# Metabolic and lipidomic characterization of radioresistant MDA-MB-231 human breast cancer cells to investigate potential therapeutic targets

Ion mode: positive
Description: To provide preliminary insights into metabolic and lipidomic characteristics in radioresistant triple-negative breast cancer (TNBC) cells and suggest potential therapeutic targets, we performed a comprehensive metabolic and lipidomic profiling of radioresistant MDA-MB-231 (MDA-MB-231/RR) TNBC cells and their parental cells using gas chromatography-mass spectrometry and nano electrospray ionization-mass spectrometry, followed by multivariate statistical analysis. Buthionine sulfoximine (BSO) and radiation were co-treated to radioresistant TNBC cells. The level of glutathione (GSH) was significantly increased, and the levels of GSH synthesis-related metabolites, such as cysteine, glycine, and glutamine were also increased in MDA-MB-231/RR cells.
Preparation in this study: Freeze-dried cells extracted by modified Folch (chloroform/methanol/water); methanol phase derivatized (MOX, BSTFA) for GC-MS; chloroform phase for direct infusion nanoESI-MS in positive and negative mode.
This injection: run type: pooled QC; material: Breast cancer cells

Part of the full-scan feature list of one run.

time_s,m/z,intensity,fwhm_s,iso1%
1,785.9,4.3e4,1,-
2,786.0,6.9e4,2,-
2,800.3,4.9e4,2,-
2,563.4,4.9e4,1,-
2,1010.6,7.6e4,3,-
2,732.6,6.6e4,5,62
2,1012.3,1.3e5,3,-
2,802.6,9.3e4,5,-
2,800.9,7.6e4,8,-
2,1011.6,1.9e5,0,-
2,820.2,5.3e4,3,-
2,759.0,3.8e4,2,-
3,787.2,1.3e5,3,-
3,818.7,6.3e4,2,-
3,760.1,7.5e4,1,-
3,593.5,3.7e4,1,-
3,578.6,4.2e4,3,-
3,1013.1,6.4e4,3,-
3,720.4,4.1e4,4,60
3,734.6,4.3e4,3,44
3,802.9,9.6e4,7,-
4,818.3,4.7e4,4,-
4,786.1,5.4e4,1,-
4,785.0,3.9e4,11,-
4,818.7,5.8e4,3,-
5,786.2,6.4e4,1,-
5,787.4,9.2e4,4,-
5,1011.6,1.0e5,1,-
5,760.5,1.0e5,5,-
5,761.9,5.3e4,1,-
7,507.6,6.0e4,5,30
7,563.1,3.9e4,3,-
7,789.3,3.8e4,6,-
8,818.8,4.8e4,5,-
8,732.5,4.9e4,7,-
8,759.5,3.7e4,3,-
8,610.9,4.4e4,6,48
8,804.7,4.3e4,7,-
8,563.1,3.8e4,7,56
8,786.1,6.2e4,3,-
9,801.0,8.0e4,8,-
9,819.4,4.7e4,2,-
9,720.4,4.4e4,4,59
9,760.5,9.2e4,5,-
9,803.1,8.8e4,5,-
9,758.5,4.4e4,7,-
9,786.9,1.1e5,14,68
9,801.9,5.2e4,6,-
9,732.7,3.8e4,2,59
10,819.1,4.6e4,1,-
10,610.3,3.7e4,5,-
10,507.6,6.1e4,2,-
10,786.7,1.1e5,9,76
10,784.6,3.7e4,13,-
10,720.4,4.1e4,6,-
11,761.2,4.4e4,4,-
11,818.9,5.4e4,10,-
11,1010.5,5.0e4,3,-
11,1012.7,6.5e4,1,-
11,507.7,4.9e4,1,51
12,818.3,4.1e4,8,-
12,803.0,8.8e4,9,66
12,802.3,6.4e4,10,-
12,563.1,4.3e4,7,-
12,1013.2,6.8e4,10,35
12,804.9,3.8e4,7,-
13,1010.4,4.3e4,9,-
13,800.7,6.1e4,3,-
13,802.9,8.0e4,12,-
14,787.3,1.0e5,3,-
14,1011.7,9.7e4,3,-
14,789.3,3.9e4,5,-
14,610.9,3.7e4,10,-
14,803.8,6.4e4,11,-
14,1012.6,7.0e4,2,-
14,785.9,4.9e4,2,-
14,1054.7,3.7e4,1,27
14,760.3,6.9e4,2,-
14,578.4,4.0e4,2,-
15,1011.3,1.2e5,19,-
15,732.5,4.3e4,3,-
15,787.7,6.5e4,2,-
15,1013.4,4.7e4,3,-
15,595.0,3.7e4,6,-
15,760.6,8.9e4,8,-
15,800.8,6.7e4,18,-
15,720.4,3.9e4,9,65
15,1012.3,9.0e4,11,-
15,732.5,5.1e4,3,32
16,800.2,3.7e4,4,-
16,785.9,5.0e4,6,-
16,818.5,4.3e4,7,-
17,1011.7,9.6e4,1,-
17,761.6,5.1e4,6,-
17,506.6,1.7e5,5,-
17,787.9,6.9e4,5,-
17,760.1,5.6e4,1,-
17,761.5,5.4e4,2,-
17,1013.4,4.3e4,9,-
17,758.0,3.7e4,2,-
17,507.6,6.9e4,14,-
17,758.3,3.9e4,6,-
18,1010.9,1.1e5,4,-
18,800.6,5.8e4,5,-
18,789.0,4.0e4,5,-
19,1010.6,4.1e4,1,-
19,1012.4,8.3e4,4,-
19,802.4,6.1e4,5,-
19,732.6,5.2e4,2,-
19,787.3,1.1e5,5,-
19,802.9,8.9e4,14,-
19,819.1,5.3e4,10,-
19,761.1,4.5e4,4,-
19,1009.3,3.7e4,7,-
20,507.7,5.8e4,1,-
20,786.8,1.2e5,19,-
20,720.4,4.1e4,6,-
20,761.4,4.8e4,5,-
20,506.7,1.4e5,1,-
20,803.3,8.2e4,8,71
20,760.0,5.8e4,3,-
20,788.1,7.3e4,16,-
20,818.4,4.2e4,2,-
20,610.9,3.9e4,10,-
20,732.8,3.8e4,1,-
21,563.1,4.3e4,9,-
21,732.5,4.5e4,2,52
21,786.5,9.4e4,4,-
21,1011.7,9.3e4,1,-
21,720.4,4.5e4,6,-
22,1012.1,7.9e4,7,-
22,1009.4,3.7e4,10,-
22,732.7,3.8e4,1,-
22,804.1,5.8e4,7,50
22,758.5,3.8e4,5,-
23,800.2,4.0e4,2,-
23,785.8,4.1e4,9,-
23,1012.8,5.3e4,1,-
23,803.8,5.4e4,3,62
23,1010.5,5.1e4,5,-
24,760.7,7.7e4,1,-
24,800.3,4.1e4,3,-
24,1011.4,1.1e5,6,-
24,819.0,5.3e4,13,-
24,760.5,9.6e4,12,-
24,732.5,4.9e4,3,-
25,761.2,3.7e4,2,-
25,788.3,7.0e4,8,-
25,802.8,9.1e4,9,-
25,761.7,4.2e4,3,-
26,758.7,4.5e4,6,-
26,786.9,1.2e5,9,-
26,800.9,6.6e4,14,-
26,761.5,4.9e4,13,-
26,594.9,4.2e4,1,-
26,720.4,4.0e4,6,63
26,1012.5,8.0e4,5,-
26,819.4,5.0e4,4,-
26,1010.4,4.7e4,3,-
26,760.1,6.2e4,2,-
26,803.0,1.0e5,6,-
26,801.3,6.9e4,18,-
26,732.5,5.1e4,5,48
27,1012.7,7.7e4,1,-
27,563.2,4.4e4,8,51
27,801.7,4.8e4,4,-
27,507.7,5.4e4,3,51
27,818.2,4.2e4,4,-
27,507.6,6.1e4,5,-
28,1011.7,8.6e4,1,-
28,1013.3,4.3e4,3,48
28,787.3,1.1e5,8,-
28,818.7,4.7e4,3,-
28,506.6,1.6e5,12,38
29,788.9,5.0e4,11,-
29,760.6,1.0e5,4,-
29,760.5,9.4e4,4,-
29,1010.9,8.5e4,3,-
29,801.2,7.2e4,6,73
29,801.0,6.5e4,1,-
29,759.4,4.3e4,11,-
29,720.4,4.3e4,6,-
29,1010.6,4.0e4,3,-
30,1013.4,4.6e4,4,-
30,1010.4,4.3e4,5,-
30,818.7,4.3e4,1,-
30,804.2,5.3e4,9,-
31,801.3,6.0e4,1,-
31,760.8,8.3e4,1,-
31,507.6,7.1e4,3,40
31,1012.5,7.0e4,1,-
31,1011.3,1.2e5,10,-
31,611.0,4.0e4,7,-
32,803.4,6.6e4,1,-
32,760.9,6.3e4,1,-
32,786.0,5.8e4,2,-
32,787.1,1.2e5,5,-
32,595.0,4.6e4,6,-
32,1011.6,1.0e5,1,88
32,1012.1,8.5e4,4,-
32,819.1,6.0e4,7,-
32,800.4,5.9e4,3,77
32,732.5,5.7e4,7,-
32,611.1,4.2e4,2,-
32,758.7,4.1e4,16,-
32,760.5,1.0e5,4,-
32,803.2,8.8e4,1,-
32,784.8,4.9e4,2,-
33,507.6,6.3e4,5,-
33,786.7,1.2e5,4,-
33,785.1,4.1e4,25,-
33,720.4,4.9e4,4,47
33,819.8,4.3e4,6,-
34,761.4,6.0e4,11,-
34,746.5,3.9e4,5,-
34,818.4,4.6e4,4,-
34,803.3,7.8e4,1,-
34,785.9,5.1e4,2,-
34,1010.3,4.7e4,3,-
34,761.9,4.5e4,1,-
34,563.1,4.2e4,8,-
34,1011.3,1.3e5,8,-
34,594.7,3.9e4,12,-
34,786.4,9.1e4,1,-
34,802.4,6.7e4,9,-
35,761.5,5.9e4,10,50
35,720.4,4.5e4,2,-
35,804.6,4.3e4,3,-
35,563.2,4.8e4,4,-
35,787.8,9.1e4,10,-
35,804.0,6.6e4,12,-
35,732.6,5.2e4,3,-
35,784.9,4.7e4,4,-
35,594.7,3.9e4,3,-
35,1012.0,6.3e4,2,-
35,758.4,4.6e4,5,-
36,506.6,1.5e5,8,43
36,1013.6,5.2e4,2,-
36,760.5,1.1e5,5,-
36,800.8,6.8e4,4,-
36,786.6,1.2e5,11,67
36,818.9,6.2e4,17,-
36,785.2,5.0e4,26,-
36,803.5,7.6e4,10,-
36,1010.4,4.9e4,5,-
36,1011.6,1.3e5,4,78
36,787.3,1.2e5,5,-
36,733.5,3.8e4,5,-
36,803.2,8.9e4,3,-
36,720.3,4.1e4,3,-
36,578.7,4.1e4,17,-
36,1013.2,6.2e4,12,-
36,720.3,4.6e4,4,-
37,820.0,4.3e4,8,56
37,786.8,1.3e5,3,-
37,801.3,5.8e4,1,-
37,1009.2,3.8e4,10,-
37,734.5,3.7e4,7,-
37,732.5,6.1e4,2,-
37,1010.6,7.7e4,3,-
37,818.4,5.9e4,4,-
37,802.4,7.5e4,14,-
37,761.7,6.2e4,6,-
37,563.1,4.1e4,8,-
37,1012.6,9.1e4,1,-
38,563.2,4.0e4,2,-
38,800.7,7.7e4,5,-
38,819.1,6.1e4,10,67
38,803.0,9.6e4,20,-
38,608.9,4.2e4,8,-
38,787.1,1.2e5,1,-
38,760.1,6.0e4,1,-
38,1009.3,4.6e4,10,-
38,1012.2,9.4e4,14,-
38,789.1,4.0e4,2,-
38,818.7,3.9e4,1,-
38,506.6,1.6e5,6,-
39,1013.1,5.7e4,9,-
39,803.0,9.3e4,12,-
39,1010.7,6.2e4,1,-
39,788.9,4.2e4,1,79
39,594.9,4.2e4,11,-
39,1010.0,4.1e4,5,-
39,578.2,4.0e4,6,-
39,732.5,5.7e4,4,40
39,1011.4,1.3e5,8,-
39,1013.7,4.0e4,1,-
39,784.6,3.9e4,8,-
39,1010.7,6.7e4,2,-
39,563.3,4.7e4,2,-
40,1011.6,1.1e5,3,-
40,507.6,6.5e4,6,-
40,801.8,5.5e4,14,-
40,759.9,4.1e4,3,-
40,578.8,3.7e4,12,-
40,758.7,4.5e4,10,-
40,788.8,5.8e4,8,-
40,787.0,1.3e5,2,67
40,801.1,8.2e4,10,-
40,785.8,3.7e4,1,-
40,1011.9,8.0e4,1,-
41,818.4,4.0e4,2,-
41,760.6,1.1e5,5,-
41,820.2,4.3e4,5,-
41,785.8,4.9e4,8,-
41,800.4,5.2e4,6,-
41,787.0,1.2e5,17,-
41,818.8,5.8e4,10,68
42,704.6,3.7e4,3,-
42,720.4,4.5e4,4,-
42,818.5,4.7e4,6,-
42,732.6,5.8e4,5,-
42,758.6,4.0e4,7,-
42,788.3,7.9e4,10,-
42,788.9,4.8e4,6,-
43,816.9,3.9e4,10,-
43,760.6,9.8e4,3,55
43,761.2,4.8e4,1,-
43,720.3,4.2e4,4,-
43,800.6,6.2e4,4,-
43,784.7,4.1e4,9,-
43,817.1,3.9e4,5,-
43,760.6,1.1e5,6,-
43,507.6,5.6e4,4,-
43,1009.2,4.1e4,3,-
44,801.0,6.6e4,4,-
44,786.1,5.9e4,2,-
44,1010.5,4.5e4,4,-
44,804.3,4.8e4,1,-
44,820.0,3.7e4,4,58
44,1013.5,5.5e4,7,-
44,609.1,3.8e4,11,-
44,801.4,6.1e4,1,-
44,1010.2,5.6e4,4,-
44,718.3,3.7e4,0,54
45,803.3,9.0e4,4,-
45,610.6,4.0e4,22,-
45,800.1,3.9e4,6,-
45,819.0,5.6e4,17,-
45,594.9,5.1e4,2,-
45,578.4,3.8e4,5,-
45,506.6,1.4e5,3,-
45,804.1,6.5e4,13,-
45,1013.5,5.2e4,3,-
45,720.4,4.7e4,5,-
46,1011.2,1.2e5,10,-
46,578.7,3.9e4,21,-
46,786.9,1.4e5,1,-
46,1010.7,8.9e4,2,-
46,760.0,5.3e4,1,-
46,1012.3,9.7e4,9,-
47,788.7,5.8e4,2,-
47,820.1,3.8e4,6,-
47,506.6,1.5e5,4,26
47,786.2,8.4e4,4,-
47,800.3,4.9e4,5,-
47,732.5,5.3e4,4,-
47,1013.1,5.2e4,6,-
47,1013.5,5.2e4,3,-
47,563.1,4.7e4,2,-
47,758.3,4.0e4,4,-
47,1009.8,3.7e4,2,-
47,1011.5,1.1e5,1,-
47,732.6,4.2e4,1,-
47,579.0,3.8e4,1,-
47,787.4,1.0e5,4,-
47,804.5,4.0e4,1,-
48,786.5,9.4e4,1,-
49,563.1,4.1e4,4,-
49,720.4,4.1e4,3,67
49,803.0,8.7e4,3,-
50,760.0,4.2e4,1,-
50,787.9,9.4e4,7,-
50,801.0,6.9e4,6,80
50,1010.7,6.2e4,5,-
50,532.2,4.0e4,8,44
50,761.7,5.9e4,9,-
50,801.1,6.2e4,1,-
50,720.4,4.9e4,5,54
51,819.1,6.7e4,8,-
51,803.2,9.2e4,6,-
51,1009.6,3.7e4,6,-
51,804.8,3.6e4,5,-
51,507.6,6.3e4,2,-
51,732.5,5.4e4,1,58
51,786.9,1.2e5,15,-
52,563.1,4.1e4,9,-
52,1012.6,8.9e4,3,-
52,1012.9,5.3e4,1,-
52,1010.3,4.1e4,4,-
52,1012.3,9.5e4,9,-
52,802.3,6.0e4,5,-
52,720.6,3.8e4,2,-
52,611.1,4.0e4,14,-
53,803.2,9.5e4,3,72
53,787.4,1.1e5,13,-
53,732.5,5.9e4,8,49
53,803.9,6.6e4,2,-
53,1011.5,1.2e5,3,-
53,760.5,1.1e5,8,58
